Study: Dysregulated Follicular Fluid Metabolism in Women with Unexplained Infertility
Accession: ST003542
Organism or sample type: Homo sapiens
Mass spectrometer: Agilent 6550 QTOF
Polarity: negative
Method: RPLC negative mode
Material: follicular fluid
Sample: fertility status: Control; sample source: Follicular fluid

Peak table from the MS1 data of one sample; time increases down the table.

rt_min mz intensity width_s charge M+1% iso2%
8.16 537.0012 2.5e3 95 - - -
8.16 502.9927 2.4e3 124 - - -
8.16 378.9848 2.2e3 150 - - -
8.16 333.2088 2.1e3 38 - - -
8.16 542.9961 1.9e3 74 - - -
8.16 444.9896 1.9e3 156 - - -
8.16 558.9970 1.9e3 105 - - -
8.16 298.9872 1.5e3 24 - - -
8.16 287.2156 1.2e3 41 - - -
8.16 214.9904 1.2e3 87 - - -
8.16 182.9842 1.0e3 133 - - -
8.16 238.9919 9.7e2 65 - - -
8.16 612.1668 8.8e2 13 - - -
8.19 383.2459 2.5e3 27 - - -
8.19 468.9901 2.3e3 62 - - -
8.19 472.9931 2.3e3 269 - - -
8.19 510.9948 2.2e3 242 - - -
8.19 528.9934 2.2e3 91 - - -
8.19 607.0018 2.2e3 82 - - -
8.19 588.9999 2.2e3 129 - - -
8.19 508.9907 2.1e3 87 - - -
8.19 526.9954 1.9e3 115 - - -
8.19 364.9901 1.4e3 19 - - -
8.19 335.2155 1.4e3 55 - - -
8.19 310.9866 1.2e3 43 - - -
8.19 620.1782 1.1e3 27 - - -
8.19 970.5661 1.1e3 14 1 82 -
8.19 146.9840 1.0e3 37 - - -
8.19 288.9890 9.0e2 60 - - -
8.19 190.9908 8.9e2 29 - - -
8.24 522.9945 2.4e3 116 - - -
8.24 587.0034 2.4e3 62 - - -
8.24 565.0007 2.3e3 197 - - -
8.24 601.0043 2.2e3 191 - - -
8.24 488.9876 2.1e3 101 - - -
8.24 492.9937 2.1e3 175 - - -
8.24 560.9966 2.0e3 95 - - -
8.24 540.9958 2.0e3 83 - - -
8.24 476.9916 2.0e3 129 - - -
8.24 538.9950 2.0e3 100 - - -
8.24 474.2516 1.9e3 29 - - -
8.24 460.9905 1.9e3 250 - - -
8.24 414.9884 1.8e3 71 - - -
8.24 615.0079 1.8e3 80 - - -
8.24 520.9949 1.8e3 116 - - -
8.24 262.9902 1.1e3 59 - - -
8.24 294.9841 1.1e3 37 - - -
8.24 210.9964 8.5e2 27 - - -
8.30 430.9819 2.5e3 37 - - -
8.30 586.9985 2.4e3 196 - - -
8.30 518.9899 2.4e3 51 - - -
8.30 490.9898 2.3e3 155 - - -
8.30 595.0025 2.1e3 217 - - -
8.30 416.9826 2.1e3 21 - - -
8.30 566.9971 2.1e3 154 - - -
8.30 458.9876 2.1e3 73 - - -
8.30 546.9996 2.0e3 111 - - -
8.30 552.9966 2.0e3 218 - - -
8.30 532.9937 2.0e3 122 - - -
8.30 591.0000 2.0e3 192 - - -
8.30 629.0051 2.0e3 129 - - -
8.30 404.9852 1.9e3 52 - - -
8.30 394.9904 1.8e3 165 - - -
8.30 635.0065 1.7e3 117 - - -
8.30 326.9861 1.6e3 78 - - -
8.30 463.2548 1.5e3 16 - - -
8.30 611.3717 1.4e3 27 - - -
8.30 240.9873 1.3e3 83 - - -
8.30 574.3103 1.3e3 35 - - -
8.30 344.9902 1.2e3 44 - - -
8.30 347.2146 9.5e2 23 - - -
8.30 140.9922 9.2e2 45 - - -
8.30 185.8688 8.1e2 41 - - -
8.37 969.5780 2.5e3 16 - - -
8.37 539.2997 2.4e3 25 - - -
8.37 474.9908 2.4e3 110 - - -
8.37 580.9996 2.4e3 144 - - -
8.37 504.9917 2.3e3 64 - - -
8.37 462.9906 2.2e3 120 - - -
8.37 583.0014 2.2e3 178 - - -
8.37 514.9960 2.0e3 131 - - -
8.37 392.9842 2.0e3 140 - - -
8.37 410.9821 2.0e3 17 - - -
8.37 603.0014 1.9e3 113 - - -
8.37 613.0030 1.9e3 203 - - -
8.37 562.9960 1.9e3 23 - - -
8.37 611.0076 1.9e3 85 - - -
8.37 390.9873 1.8e3 186 - - -
8.37 343.2220 1.8e3 47 - - -
8.37 609.0053 1.8e3 110 - - -
8.37 617.0016 1.8e3 179 - - -
8.37 641.0048 1.8e3 194 - - -
8.37 633.0048 1.7e3 122 - - -
8.37 913.3361 1.7e3 27 - - -
8.37 598.9973 1.6e3 45 - - -
8.37 574.2378 1.6e3 27 - - -
8.37 388.9866 1.5e3 139 - - -
8.37 562.3086 1.4e3 27 - - -
8.37 675.0120 1.3e3 100 - - -
8.37 370.9869 1.3e3 87 - - -
8.37 248.9863 1.3e3 32 - - -
8.37 511.2618 1.2e3 38 - - -
8.37 244.9832 1.2e3 89 - - -
8.37 178.9900 1.2e3 85 - - -
8.37 337.2302 1.2e3 35 - - -
8.37 489.2631 1.1e3 25 - - -
8.37 154.9890 1.1e3 37 - - -
8.37 306.9841 1.1e3 24 - - -
8.37 257.2072 1.1e3 25 - - -
8.37 232.9797 1.0e3 27 - - -
8.37 370.2543 9.6e2 14 - - -
8.37 334.1145 9.2e2 27 - - -
8.37 112.9816 8.5e2 27 - - -
8.43 579.0017 2.4e3 209 - - -
8.43 466.9911 2.3e3 150 - - -
8.43 619.0041 2.2e3 159 - - -
8.43 563.0015 2.2e3 199 - - -
8.43 597.0027 2.1e3 207 - - -
8.43 395.2511 2.1e3 28 - - -
8.43 480.9906 2.1e3 85 - - -
8.43 498.9922 2.1e3 141 - - -
8.43 584.9980 2.0e3 169 - - -
8.43 877.3598 1.9e3 30 - - -
8.43 645.0096 1.9e3 101 - - -
8.43 535.2318 1.8e3 29 - - -
8.43 544.9952 1.8e3 100 - - -
8.43 621.0052 1.8e3 179 - - -
8.43 625.0035 1.8e3 193 - - -
8.43 993.5808 1.7e3 16 - - -
8.43 627.0123 1.7e3 61 - - -
8.43 569.2680 1.7e3 35 - - -
8.43 670.2072 1.6e3 16 - - -
8.43 679.0156 1.5e3 54 - - -
8.43 651.0084 1.5e3 76 - - -
8.43 667.0074 1.3e3 52 - - -
8.43 559.2323 1.3e3 16 - - -
8.43 246.9936 1.3e3 45 - - -
8.43 399.2808 1.3e3 32 - - -
8.43 405.2534 1.2e3 44 - - -
8.43 268.9874 1.1e3 77 - - -
8.43 463.3016 1.1e3 24 - - -
8.43 224.9950 1.0e3 61 - - -
8.43 274.9890 9.6e2 43 - - -
8.43 202.9889 8.5e2 25 - - -
8.51 551.0006 2.3e3 195 - - -
8.51 616.2492 2.3e3 24 - - -
8.51 556.9961 2.2e3 144 - - -
8.51 637.0039 1.9e3 185 - - -
8.51 524.9939 1.8e3 171 - - -
8.51 631.0080 1.6e3 43 - - -
8.51 691.0167 1.6e3 39 - - -
8.51 284.9915 1.5e3 28 - - -
8.51 653.0020 1.4e3 113 - - -
8.51 351.1589 1.4e3 32 - - -
8.51 664.1927 1.2e3 20 - - -
8.51 725.0144 9.4e2 44 - - -
8.51 711.0208 9.2e2 50 - - -
8.51 721.0106 8.5e2 42 - - -
8.57 441.2533 2.2e3 52 - - -
8.57 605.0016 1.9e3 206 - - -
8.57 657.0115 1.5e3 59 - - -
8.57 362.9959 1.2e3 35 - - -
8.57 705.0200 1.1e3 32 - - -
8.64 647.0105 1.8e3 117 - - -
8.64 495.2669 1.6e3 23 - - -
8.64 665.0095 1.5e3 169 - - -
8.64 673.0108 1.3e3 108 - - -
8.70 342.2580 2.0e3 24 - - -
8.70 492.3009 1.9e3 35 - - -
8.70 493.2599 1.4e3 32 - - -
8.70 457.3104 1.4e3 28 - - -
8.70 840.5436 1.4e3 15 - - -
8.70 681.0134 1.3e3 43 - - -
8.70 493.3086 1.2e3 39 - - -
8.70 336.2474 1.2e3 16 - - -
8.70 434.2553 1.1e3 23 - - -
8.70 454.3209 9.8e2 35 - - -
8.77 313.2343 2.2e3 24 - - -
8.77 339.2469 1.5e3 23 - - -
8.77 307.1990 1.1e3 32 - - -
8.82 333.2133 2.3e3 35 - - -
8.82 696.4638 1.9e3 27 - - -
8.82 363.2464 1.7e3 31 - - -
8.82 484.2886 1.5e3 19 - - -
8.82 999.6215 1.2e3 27 - - -
8.82 224.0622 1.2e3 20 - - -
8.82 351.2463 1.1e3 23 - - -
8.82 707.0204 1.0e3 55 - - -
8.82 242.0764 9.3e2 24 - - -
8.89 806.4932 2.4e3 40 1 53 -
8.89 497.3421 2.2e3 74 - - -
8.89 312.2479 2.1e3 23 - - -
8.89 319.2586 2.0e3 19 - - -
8.89 216.9859 1.4e3 28 - - -
8.89 471.2235 1.3e3 36 - - -
8.97 386.2321 2.7e3 32 - - -
9.02 407.2717 2.6e3 68 - - -
9.02 361.2306 2.5e3 18 - - -
9.02 643.2787 2.4e3 25 - - -
9.02 338.2647 2.3e3 25 - - -
